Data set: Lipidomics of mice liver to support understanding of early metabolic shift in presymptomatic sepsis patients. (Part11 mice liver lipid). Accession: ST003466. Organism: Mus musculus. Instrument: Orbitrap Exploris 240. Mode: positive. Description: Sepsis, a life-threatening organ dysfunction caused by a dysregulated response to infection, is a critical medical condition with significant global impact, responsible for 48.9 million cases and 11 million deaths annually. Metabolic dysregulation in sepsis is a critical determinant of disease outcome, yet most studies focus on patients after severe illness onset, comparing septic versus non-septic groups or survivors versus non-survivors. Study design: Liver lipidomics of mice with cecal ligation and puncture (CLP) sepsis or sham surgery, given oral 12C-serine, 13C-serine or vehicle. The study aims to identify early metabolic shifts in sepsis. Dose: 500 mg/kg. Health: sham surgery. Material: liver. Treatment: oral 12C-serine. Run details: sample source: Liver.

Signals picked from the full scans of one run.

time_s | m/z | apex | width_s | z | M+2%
867 | 721.206 | 3.0e5 | 5 | - | -
867 | 732.615 | 2.9e5 | 3 | - | -
867 | 426.342 | 2.8e5 | 10 | - | -
867 | 343.089 | 2.8e5 | 3 | - | -
867 | 342.839 | 2.8e5 | 3 | - | -
868 | 1477.242 | 1.2e6 | 26 | - | -
868 | 1126.391 | 7.6e5 | 3 | 1 | 86
868 | 1382.396 | 5.3e5 | 4 | 1 | -
868 | 804.489 | 4.4e5 | 5 | - | -
868 | 1100.215 | 3.8e5 | 9 | 1 | 87
868 | 1472.339 | 6.6e5 | 35 | - | -
868 | 484.384 | 3.6e5 | 7 | - | -
868 | 278.893 | 3.3e5 | 49 | - | -
868 | 514.395 | 3.0e5 | 8 | - | -
868 | 1431.341 | 2.8e5 | 8 | - | -
870 | 1297.282 | 4.5e5 | 20 | - | -
871 | 1040.245 | 3.7e5 | 3 | 1 | 92
872 | 592.676 | 2.1e6 | 5 | 1 | 11
872 | 1234.362 | 7.4e5 | 3 | 1 | -
872 | 1300.365 | 3.4e5 | 5 | - | -
872 | 1311.304 | 3.5e5 | 12 | 1 | 36
873 | 672.626 | 5.6e5 | 5 | 1 | -
873 | 1074.309 | 2.8e5 | 18 | - | -
874 | 1322.322 | 3.2e6 | 14 | 1 | -
874 | 1357.317 | 1.7e6 | 19 | 1 | -
874 | 524.459 | 1.4e6 | 5 | 1 | -
874 | 1360.310 | 9.6e5 | 20 | 1 | -
874 | 650.645 | 9.4e5 | 4 | 1 | -
874 | 962.322 | 7.9e5 | 3 | 1 | 90
874 | 1294.283 | 6.2e5 | 13 | 1 | 77
874 | 1413.374 | 5.8e5 | 16 | 1 | -
874 | 468.390 | 3.2e5 | 405 | - | -
874 | 844.277 | 5.2e5 | 4 | 1 | 43
874 | 1369.277 | 3.5e5 | 4 | 1 | 84
875 | 890.318 | 3.5e6 | 4 | 1 | 65
875 | 1216.401 | 3.0e6 | 4 | 1 | 101
875 | 1230.410 | 1.7e6 | 5 | 1 | 98
875 | 548.504 | 9.5e5 | 62 | - | -
875 | 1111.288 | 5.8e5 | 3 | - | -
875 | 203.081 | 4.2e5 | 3 | - | -
875 | 760.223 | 3.2e5 | 11 | - | -
875 | 452.395 | 3.0e5 | 18 | - | -
875 | 628.195 | 2.9e5 | 26 | - | -
875 | 713.569 | 2.7e5 | 3 | - | -
876 | 1229.400 | 8.2e5 | 4 | - | -
876 | 708.614 | 6.9e5 | 3 | - | -
876 | 1112.286 | 6.6e5 | 3 | 1 | 77
876 | 1215.384 | 6.1e5 | 4 | - | -
876 | 359.028 | 5.3e5 | 5 | - | -
876 | 355.070 | 4.8e5 | 5 | - | -
876 | 1329.315 | 3.1e5 | 22 | - | -
876 | 1173.351 | 3.0e5 | 4 | - | -
876 | 1356.319 | 1.4e6 | 14 | - | -
876 | 1354.334 | 6.4e5 | 4 | 1 | -
876 | 833.279 | 5.9e5 | 4 | - | -
876 | 832.279 | 5.7e5 | 3 | - | -
876 | 569.433 | 4.5e5 | 12 | - | -
877 | 1204.313 | 3.3e6 | 3 | - | -
877 | 1262.370 | 2.3e6 | 3 | 1 | 88
877 | 1261.377 | 1.0e6 | 4 | - | -
877 | 1130.330 | 7.5e5 | 4 | 1 | 108
877 | 1213.298 | 6.1e5 | 6 | 1 | -
877 | 834.277 | 5.1e5 | 3 | - | -
877 | 1250.337 | 3.5e5 | 6 | - | -
878 | 1260.377 | 7.9e5 | 4 | - | -
878 | 1234.329 | 3.6e5 | 5 | 1 | 101
878 | 1248.342 | 2.8e5 | 4 | 1 | -
878 | 684.626 | 2.6e5 | 3 | 1 | -
878 | 1085.345 | 5.5e5 | 3 | 1 | 56
878 | 662.645 | 2.8e5 | 3 | - | -
879 | 1084.344 | 4.9e5 | 3 | - | -
880 | 636.629 | 2.8e6 | 4 | 1 | 9
880 | 658.611 | 2.4e6 | 4 | 1 | 10
880 | 1057.276 | 1.7e6 | 4 | 1 | 64
880 | 1056.276 | 1.6e6 | 4 | - | -
880 | 1420.275 | 1.4e6 | 35 | 1 | 35
880 | 618.619 | 8.7e5 | 4 | 1 | -
880 | 709.718 | 7.7e5 | 4 | 1 | -
880 | 674.585 | 4.4e5 | 4 | - | -
880 | 1484.440 | 3.0e6 | 3 | 1 | -
880 | 1444.638 | 1.9e6 | 3 | - | -
880 | 1442.167 | 1.4e6 | 3 | 1 | -
880 | 1463.328 | 1.4e6 | 3 | 1 | -
880 | 1446.636 | 1.1e6 | 3 | - | -
880 | 1429.370 | 8.3e5 | 3 | 1 | 59
880 | 1483.425 | 7.8e5 | 5 | - | -
880 | 1444.097 | 7.4e5 | 4 | 2 | -
880 | 1444.708 | 5.9e5 | 3 | 2 | -
880 | 355.070 | 5.4e5 | 4 | 1 | -
880 | 299.062 | 5.4e5 | 5 | - | -
880 | 1442.100 | 5.0e5 | 3 | - | -
880 | 268.978 | 4.0e5 | 4 | - | -
880 | 445.120 | 3.9e5 | 5 | - | -
880 | 1332.453 | 3.9e5 | 3 | 1 | -
880 | 360.608 | 2.8e5 | 3 | - | -
880 | 360.859 | 2.6e5 | 3 | - | -
880 | 361.108 | 2.6e5 | 3 | 2 | -
881 | 1469.425 | 1.1e6 | 3 | - | -
881 | 1446.208 | 9.1e5 | 3 | - | -
881 | 1407.364 | 8.2e5 | 3 | 1 | -
881 | 1428.374 | 5.8e5 | 5 | - | -
881 | 745.546 | 4.1e5 | 5 | - | -
881 | 285.010 | 3.9e5 | 3 | - | -
881 | 1468.426 | 3.8e5 | 3 | - | -
881 | 759.568 | 2.9e5 | 9 | - | -
881 | 1456.412 | 2.8e5 | 4 | 1 | -
882 | 1476.340 | 4.8e5 | 30 | - | -
882 | 879.745 | 2.7e5 | 6 | - | -
882 | 1416.277 | 1.6e6 | 31 | 1 | -
883 | 880.744 | 2.9e5 | 4 | 2 | -
884 | 1415.376 | 4.7e5 | 18 | 1 | -
884 | 997.310 | 6.1e5 | 3 | 1 | 57
884 | 996.310 | 5.8e5 | 4 | - | -
884 | 1200.409 | 4.4e5 | 4 | 1 | -
884 | 1172.374 | 3.3e5 | 3 | 1 | 109
884 | 904.760 | 3.1e5 | 9 | 1 | -
885 | 966.263 | 1.3e6 | 4 | 1 | 75
885 | 1064.427 | 3.6e5 | 3 | 1 | 98
886 | 846.293 | 5.7e5 | 3 | - | -
886 | 847.293 | 5.1e5 | 3 | 1 | 42
886 | 1477.342 | 2.6e5 | 30 | - | -
886 | 663.533 | 3.7e6 | 4 | 1 | 13
886 | 1272.128 | 1.7e6 | 3 | 1 | 29
886 | 607.566 | 1.6e6 | 4 | 1 | 10
886 | 684.651 | 7.7e5 | 4 | 1 | -
886 | 1473.338 | 6.5e5 | 14 | - | -
886 | 670.634 | 5.5e5 | 4 | 1 | -
886 | 715.545 | 4.7e5 | 4 | 1 | -
886 | 341.305 | 4.2e5 | 4 | - | -
886 | 705.518 | 3.1e5 | 4 | 1 | -
886 | 709.526 | 2.7e5 | 3 | 1 | -
887 | 1308.383 | 4.9e5 | 3 | 1 | -
888 | 694.635 | 2.7e5 | 5 | - | -
888 | 673.575 | 3.0e5 | 4 | - | -
888 | 668.619 | 2.6e5 | 5 | - | -
890 | 1210.291 | 2.1e6 | 5 | - | -
890 | 1290.419 | 2.3e6 | 3 | 1 | -
890 | 1369.184 | 2.2e6 | 3 | 1 | 89
890 | 1368.183 | 1.6e6 | 4 | - | -
890 | 1424.246 | 8.4e5 | 5 | 1 | -
890 | 1303.421 | 7.4e5 | 3 | - | -
890 | 1212.291 | 7.0e5 | 4 | - | -
890 | 1284.324 | 6.5e5 | 5 | 1 | 80
890 | 1249.235 | 5.9e5 | 3 | 1 | -
890 | 1289.405 | 5.2e5 | 3 | - | -
890 | 1297.284 | 3.6e5 | 5 | 1 | -
890 | 1234.322 | 3.3e5 | 5 | 1 | 90
890 | 1185.306 | 3.2e5 | 4 | 1 | -
890 | 1310.304 | 3.0e5 | 6 | - | -
890 | 764.571 | 2.9e5 | 4 | - | -
890 | 1203.229 | 2.9e5 | 3 | - | -
891 | 1323.323 | 3.1e6 | 7 | - | -
891 | 1304.428 | 1.4e6 | 3 | 1 | 100
891 | 1159.182 | 8.4e5 | 3 | 1 | 98
891 | 1187.307 | 4.9e5 | 3 | 1 | -
891 | 359.029 | 4.7e5 | 5 | - | -
891 | 299.062 | 4.5e5 | 5 | - | -
891 | 1295.285 | 4.3e5 | 5 | - | -
891 | 1308.305 | 3.2e5 | 4 | - | -
891 | 1249.360 | 3.0e5 | 3 | - | -
892 | 1458.232 | 3.2e6 | 11 | 1 | -
892 | 1454.329 | 5.3e5 | 4 | - | -
892 | 203.086 | 4.9e5 | 4 | - | -
892 | 1487.258 | 4.7e5 | 4 | 1 | -
892 | 1429.350 | 4.1e5 | 5 | 1 | -
892 | 996.309 | 3.0e5 | 4 | 1 | -
892 | 1428.349 | 2.6e5 | 4 | - | -
892 | 684.614 | 3.5e5 | 10 | - | -
892 | 916.253 | 3.5e5 | 4 | 2 | -
892 | 268.978 | 3.4e5 | 3 | - | -
892 | 1204.348 | 3.1e5 | 4 | - | -
892 | 355.070 | 2.8e5 | 6 | - | -
892 | 720.651 | 2.7e5 | 3 | - | -
893 | 1278.332 | 1.5e6 | 3 | 1 | -
893 | 1335.396 | 7.0e5 | 3 | - | -
893 | 1037.341 | 6.6e5 | 3 | 1 | 49
893 | 1036.340 | 5.7e5 | 3 | - | -
893 | 1334.394 | 5.1e5 | 3 | - | -
893 | 1205.349 | 4.3e5 | 4 | - | -
893 | 1483.384 | 3.6e5 | 3 | 1 | 57
893 | 1414.372 | 6.2e5 | 15 | - | -
893 | 767.727 | 2.6e5 | 4 | 2 | -
894 | 672.627 | 3.9e6 | 4 | 1 | 13
894 | 632.634 | 1.2e6 | 4 | 1 | -
894 | 723.734 | 1.0e6 | 4 | 1 | 14
894 | 688.601 | 6.1e5 | 4 | 1 | -
895 | 1159.363 | 3.4e5 | 4 | 1 | 62
895 | 964.338 | 1.9e6 | 3 | 1 | 83
896 | 744.654 | 2.3e6 | 7 | 1 | 16
896 | 732.617 | 9.4e5 | 6 | 1 | 16
896 | 753.545 | 3.8e5 | 8 | 1 | 32
896 | 1336.248 | 3.2e5 | 4 | 1 | 52
897 | 758.670 | 2.3e6 | 7 | 1 | 11
897 | 1364.279 | 1.8e6 | 4 | 1 | -
897 | 738.550 | 1.1e6 | 12 | 1 | 26
897 | 800.716 | 4.7e5 | 7 | 1 | -
897 | 788.678 | 4.3e5 | 8 | 1 | -
897 | 786.701 | 3.6e5 | 6 | 1 | -
898 | 812.655 | 2.1e6 | 5 | - | -
898 | 1147.327 | 1.4e6 | 5 | 1 | 61
